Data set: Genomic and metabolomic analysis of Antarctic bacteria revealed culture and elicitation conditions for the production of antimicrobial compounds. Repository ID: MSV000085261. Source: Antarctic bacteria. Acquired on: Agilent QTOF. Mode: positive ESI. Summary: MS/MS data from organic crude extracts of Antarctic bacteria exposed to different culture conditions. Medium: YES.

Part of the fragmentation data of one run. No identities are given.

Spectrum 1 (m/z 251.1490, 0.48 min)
54.023,851; 55.924,140; 56.039,999; 56.932,96; 57.047,101; 66.021,368; 67.040,91; 68.036,226; 70.050,97; 81.029,531; 82.039,411; 83.047,368; 84.041,129; 93.028,616; 95.043,131; 107.029,120; 110.050,122; 119.011,94

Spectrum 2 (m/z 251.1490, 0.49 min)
54.025,362; 55.034,100; 55.926,85; 56.041,805; 57.045,113; 58.047,83; 66.024,252; 67.029,85; 68.041,163; 69.035,201; 81.032,999; 82.041,355; 83.048,496; 84.984,146; 90.032,104; 93.031,453; 95.020,96; 96.048,77

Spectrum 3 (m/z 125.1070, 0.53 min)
52.019,170; 54.027,999; 55.044,60; 57.927,646; 59.921,145; 72.997,465; 85.939,380

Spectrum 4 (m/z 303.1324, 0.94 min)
61.030,76; 65.037,165; 89.038,78; 90.045,87; 115.054,999; 116.056,199; 117.059,62; 128.049,60; 140.051,296; 141.057,161; 154.062,154; 167.066,204; 168.065,105; 169.074,61; 193.075,83; 195.091,148; 205.072,292; 206.081,100

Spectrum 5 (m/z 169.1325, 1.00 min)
51.014,385; 55.926,363; 57.049,420; 60.998,129; 63.016,999; 65.028,618; 68.039,268; 75.017,127; 77.000,180; 77.028,86; 88.018,129; 89.026,97; 90.031,180; 99.010,102; 113.019,174; 115.038,191; 140.028,273; 166.051,116

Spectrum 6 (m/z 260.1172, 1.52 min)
65.028,155; 77.030,308; 89.029,999; 90.032,162; 91.037,144; 113.020,148; 115.039,536; 140.032,549; 164.031,162; 188.035,140; 189.055,166; 191.048,140; 192.039,178; 214.040,203; 215.047,206; 216.050,220; 239.031,141; 256.052,156

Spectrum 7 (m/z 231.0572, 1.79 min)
51.019,77; 61.011,100; 62.011,35; 63.023,335; 65.038,57; 66.041,58; 75.021,56; 77.037,90; 78.042,36; 79.051,29; 89.038,999; 90.040,115; 91.052,83; 116.049,219; 117.053,71; 128.059,79; 130.062,38; 132.040,30

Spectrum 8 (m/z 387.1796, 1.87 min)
51.019,21; 77.030,378; 78.032,49; 79.046,389; 91.043,67; 93.058,36; 103.041,288; 104.046,26; 105.058,999; 106.062,119

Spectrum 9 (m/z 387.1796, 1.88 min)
51.017,46; 53.033,29; 77.029,615; 78.031,47; 79.044,561; 91.045,78; 92.048,22; 103.041,229; 105.057,999; 106.061,64; 135.059,41; 136.067,24; 245.069,35

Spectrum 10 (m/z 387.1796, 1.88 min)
51.017,31; 62.007,24; 65.030,35; 69.023,25; 77.029,533; 78.033,38; 79.045,700; 80.047,32; 91.042,86; 103.041,291; 104.026,25; 105.057,999; 106.060,100; 115.043,26; 371.075,22

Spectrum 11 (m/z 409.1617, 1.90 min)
57.066,240; 68.045,692; 73.027,631; 80.968,346; 83.046,987; 110.055,676; 117.056,999; 119.043,585; 127.078,199; 140.052,924; 144.003,679; 158.095,430; 170.080,271; 206.094,846; 223.104,192; 243.086,227; 346.126,543; 386.352,631

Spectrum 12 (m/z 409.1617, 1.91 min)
57.027,999; 66.034,159; 67.034,341; 70.056,304; 96.051,225; 148.055,190; 165.051,162; 364.036,141

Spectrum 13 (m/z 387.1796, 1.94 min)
53.032,25; 65.030,57; 69.025,34; 77.029,484; 78.033,28; 79.045,471; 80.047,27; 91.045,83; 93.058,31; 103.042,216; 105.058,999; 106.061,138

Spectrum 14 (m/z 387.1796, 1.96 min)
55.046,24; 72.036,22; 77.029,534; 78.030,25; 79.046,450; 91.043,84; 103.042,266; 104.046,40; 105.058,999; 106.061,123; 119.045,32

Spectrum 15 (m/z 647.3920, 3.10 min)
55.055,587; 69.034,562; 71.082,104; 88.070,93; 93.068,999; 93.096,28; 105.068,759; 121.066,277; 159.019,62; 289.814,216; 296.146,205; 420.353,714; 420.390,56

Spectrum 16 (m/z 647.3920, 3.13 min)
60.041,389; 70.069,339; 83.049,706; 86.093,174; 93.069,999; 105.068,721; 119.047,46; 119.086,90; 148.016,235; 169.075,367; 175.072,437; 226.052,57; 394.334,204
